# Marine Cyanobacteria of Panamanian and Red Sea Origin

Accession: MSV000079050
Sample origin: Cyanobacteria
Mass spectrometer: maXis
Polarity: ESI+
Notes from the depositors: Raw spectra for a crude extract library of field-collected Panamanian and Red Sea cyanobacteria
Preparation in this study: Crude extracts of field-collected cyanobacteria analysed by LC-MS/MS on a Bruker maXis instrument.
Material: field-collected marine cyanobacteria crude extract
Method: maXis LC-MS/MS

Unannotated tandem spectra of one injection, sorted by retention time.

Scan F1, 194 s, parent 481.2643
188.030 53
222.115 37
267.113 53
304.921 58
306.110 67
349.006 43
358.406 60
359.267 43
405.944 54
481.262 999

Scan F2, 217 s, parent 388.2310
178.121 149
194.081 29
196.081 29
205.132 999
206.132 220
216.946 37
225.051 30
243.124 32
290.036 33
386.178 29

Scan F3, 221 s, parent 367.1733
119.089 98
156.138 225
183.149 999
184.151 155
223.093 55
365.159 59
365.193 69
367.170 98

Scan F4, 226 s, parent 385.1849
136.901 56
140.054 47
178.120 185
183.087 62
183.151 116
205.132 999
206.132 70
362.946 59
364.118 61
383.194 75

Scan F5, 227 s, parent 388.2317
134.023 61
144.085 58
149.024 75
157.816 63
160.932 59
167.052 61
205.131 999
206.134 142
329.185 63
388.233 90

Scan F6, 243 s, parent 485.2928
319.241 342
337.253 507
338.253 571
412.283 999
413.280 450
430.295 638
448.299 682
466.316 733
470.287 447
485.290 850

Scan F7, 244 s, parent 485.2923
211.147 266
337.253 310
412.283 999
413.273 384
430.301 558
448.303 435
466.316 800
467.321 513
470.285 460
485.286 492

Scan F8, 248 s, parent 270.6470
107.084 241
114.062 190
173.006 211
207.109 193
213.126 304
230.177 190
231.145 208
244.126 343
253.135 512
262.143 999

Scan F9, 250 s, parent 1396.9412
412.285 344
430.296 682
431.300 205
448.306 448
449.309 148
466.317 999
467.320 239
931.624 619
932.628 458
933.632 152

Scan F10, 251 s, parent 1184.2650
412.283 261
430.295 390
431.295 267
448.303 512
449.307 172
466.316 999
467.320 319
969.576 592
970.578 429
971.565 242

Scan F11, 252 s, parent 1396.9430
412.285 401
430.294 602
431.299 145
448.306 481
449.306 193
466.316 999
467.320 273
931.626 994
932.627 396
933.628 134

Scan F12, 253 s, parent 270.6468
123.078 209
141.053 198
196.134 198
204.072 202
205.125 222
215.122 205
219.258 192
253.139 313
262.143 999
268.206 195

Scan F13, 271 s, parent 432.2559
224.107 93
338.195 89
356.204 394
357.206 75
370.220 252
371.225 88
372.233 133
388.231 999
389.233 224
390.245 215

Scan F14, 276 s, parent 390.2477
105.070 234
140.056 117
149.023 188
154.088 137
288.174 141
372.236 999
373.233 214
374.234 126
388.230 163
390.244 237

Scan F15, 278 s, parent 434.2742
97.010 330
140.054 224
152.054 170
222.093 264
356.206 336
370.217 273
388.230 999
389.232 275
390.245 393
416.261 214

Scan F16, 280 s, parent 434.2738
119.084 95
333.206 88
356.204 531
357.211 238
370.221 257
388.231 999
389.234 349
390.243 326
391.251 128
416.262 177

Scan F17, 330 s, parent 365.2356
206.080 38
224.168 39
250.180 54
303.676 38
305.684 42
334.203 31
335.160 40
342.725 45
343.223 65
365.234 999

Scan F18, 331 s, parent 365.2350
282.156 43
305.686 44
316.210 36
329.687 37
337.207 37
342.722 50
343.225 39
351.736 35
352.738 33
365.235 999

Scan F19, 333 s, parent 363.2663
109.090 683
192.105 683
239.143 826
242.130 999
273.170 714
294.172 683
305.688 826
312.695 693
335.165 968
337.190 724

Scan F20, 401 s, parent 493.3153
112.054 49
200.106 66
243.117 35
264.135 54
428.699 52
493.317 999

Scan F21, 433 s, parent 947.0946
447.064 646
448.069 171
449.063 481
450.066 254
451.064 239
483.044 715
484.047 216
485.039 999
486.038 198
487.038 262

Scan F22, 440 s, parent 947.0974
389.111 149
447.065 873
448.068 148
449.063 682
451.065 213
483.042 992
484.051 219
485.041 999
486.042 142
487.041 420

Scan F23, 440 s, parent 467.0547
134.096 999
135.099 200
181.000 531
182.997 275
188.052 214
208.995 239
219.095 949
220.098 363
244.970 293
246.968 545

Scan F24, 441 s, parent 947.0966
447.069 432
448.065 200
449.065 782
450.062 135
451.057 125
483.043 569
484.048 153
485.042 999
486.048 103
487.040 196

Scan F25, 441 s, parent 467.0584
134.096 999
135.101 240
145.023 290
181.000 289
208.994 368
210.992 269
219.094 932
220.098 389
244.976 291
246.968 609

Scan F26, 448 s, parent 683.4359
127.075 52
449.063 48
483.043 48
503.574 62
683.435 999

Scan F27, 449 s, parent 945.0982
447.068 999
448.071 244
449.065 859
450.069 235
451.061 234
483.044 702
484.047 217
485.041 883
486.043 175
487.037 296

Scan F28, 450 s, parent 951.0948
447.067 236
448.075 268
449.063 688
450.068 462
451.064 273
452.066 199
483.041 238
485.041 999
486.044 253
487.034 450

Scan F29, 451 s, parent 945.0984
447.066 999
448.072 219
449.064 542
450.075 119
451.063 150
483.042 715
484.047 284
485.042 705
486.045 169
487.038 351

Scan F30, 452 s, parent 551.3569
184.104 24
186.092 57
287.137 45
358.836 31
454.728 32
465.250 50
466.253 48
515.859 29
537.001 23
551.355 999

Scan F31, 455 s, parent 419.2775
121.033 59
142.060 145
199.101 44
293.129 54
323.041 58
325.167 38
339.216 67
419.277 999

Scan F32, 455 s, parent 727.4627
358.712 106
447.073 70
448.062 90
449.057 51
485.031 52
723.783 83
724.513 65
727.458 999

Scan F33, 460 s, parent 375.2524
159.123 69
171.156 62
278.160 62
315.188 51
331.211 51
375.251 999

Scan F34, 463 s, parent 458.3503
134.097 514
143.026 223
144.032 65
171.020 60
179.003 336
188.054 89
206.998 360
219.095 999
220.097 113
242.975 671

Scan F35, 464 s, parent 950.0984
447.068 633
448.069 317
449.064 819
450.068 196
451.061 180
483.042 499
485.043 999
486.041 486
487.036 698
488.041 280

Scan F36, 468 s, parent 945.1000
447.068 888
448.071 201
449.065 623
450.068 135
451.063 96
483.045 970
484.049 223
485.042 999
486.044 190
487.040 375

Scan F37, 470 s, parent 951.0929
447.067 499
448.070 215
449.066 773
450.067 297
451.062 273
483.045 277
485.042 999
486.045 318
487.039 800
488.040 255

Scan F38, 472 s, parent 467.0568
134.098 591
135.100 390
180.999 468
219.097 999
221.093 271
244.972 274
246.969 531
464.306 858
465.054 238
465.306 453

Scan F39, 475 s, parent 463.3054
134.096 268
143.029 94
179.002 74
181.001 70
206.995 66
208.995 103
219.094 224
242.973 111
244.972 122
463.304 999

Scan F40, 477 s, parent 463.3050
134.097 212
143.027 67
179.003 102
180.998 94
188.054 75
219.095 219
242.972 62
243.977 55
244.973 114
463.304 999

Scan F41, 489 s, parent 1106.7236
146.037 42
157.100 45
990.774 52
1084.746 47
1085.786 31
1086.727 42
1106.717 999

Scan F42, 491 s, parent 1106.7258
530.803 57
561.843 74
746.070 54
1106.716 999

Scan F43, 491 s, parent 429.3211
178.064 60
306.761 85
336.183 58
368.209 72
429.318 999

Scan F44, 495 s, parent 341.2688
69.094 46
219.016 70
291.059 47
339.129 35
341.267 999

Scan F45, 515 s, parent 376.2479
100.977 48
136.112 41
138.102 47
168.033 49
195.127 53
298.039 42
316.230 60
317.222 42
374.252 103
376.246 999

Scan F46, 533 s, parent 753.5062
194.114 47
195.117 47
276.124 136
277.134 45
302.202 58
308.174 62
388.247 999
389.248 189
390.257 89
555.268 61

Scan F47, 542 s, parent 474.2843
147.115 137
174.127 131
175.112 122
185.083 76
202.123 238
238.146 96
369.248 74
414.262 76
471.317 111
474.283 999

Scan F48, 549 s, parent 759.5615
184.074 114
251.163 89
313.277 63
759.559 999

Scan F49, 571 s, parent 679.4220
121.103 57
360.228 60
379.234 54
385.203 71
426.237 47
598.390 55
676.401 70
677.551 96
677.588 132
679.415 999

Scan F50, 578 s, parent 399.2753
125.060 82
135.042 62
153.054 999
154.058 164
155.062 81
171.066 345
227.128 391
283.192 109
348.198 62
397.292 106

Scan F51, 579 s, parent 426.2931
151.072 137
302.118 212
351.232 184
423.268 618
426.290 999

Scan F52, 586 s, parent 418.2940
125.059 627
153.054 852
154.058 219
171.066 542
227.128 999
246.069 202
275.153 219
398.772 304
415.124 242
418.294 673

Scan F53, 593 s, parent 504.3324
107.084 95
163.113 105
190.122 96
236.125 104
254.137 81
255.142 80
392.211 75
444.306 78
502.313 393
504.330 999

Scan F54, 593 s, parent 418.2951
105.068 46
227.135 53
306.167 109
309.138 72
398.271 79
416.270 276
418.291 999

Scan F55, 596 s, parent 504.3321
162.126 119
163.113 112
176.109 84
190.124 211
218.118 90
254.137 88
332.183 214
444.310 112
502.313 207
504.328 999

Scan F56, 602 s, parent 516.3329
143.015 147
146.100 88
151.081 81
185.079 104
202.124 223
213.078 109
214.076 95
241.137 90
281.057 100
516.331 999

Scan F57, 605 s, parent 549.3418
217.122 122
225.078 103
313.210 89
336.184 80
371.101 183
377.196 126
437.234 93
546.380 117
546.487 112
549.340 999

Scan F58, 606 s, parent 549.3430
207.065 77
225.075 88
325.089 81
377.191 191
378.204 67
413.848 56
437.213 105
489.313 105
546.381 130
549.339 999

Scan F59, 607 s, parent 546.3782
122.065 207
177.100 221
179.068 383
225.077 999
243.087 326
307.096 213
378.224 275
437.216 201
489.320 329
546.372 993

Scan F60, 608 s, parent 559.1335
225.046 52
227.040 45
283.048 44
297.085 40
299.065 52
373.102 56
374.102 62
375.106 44
557.415 37
559.130 999
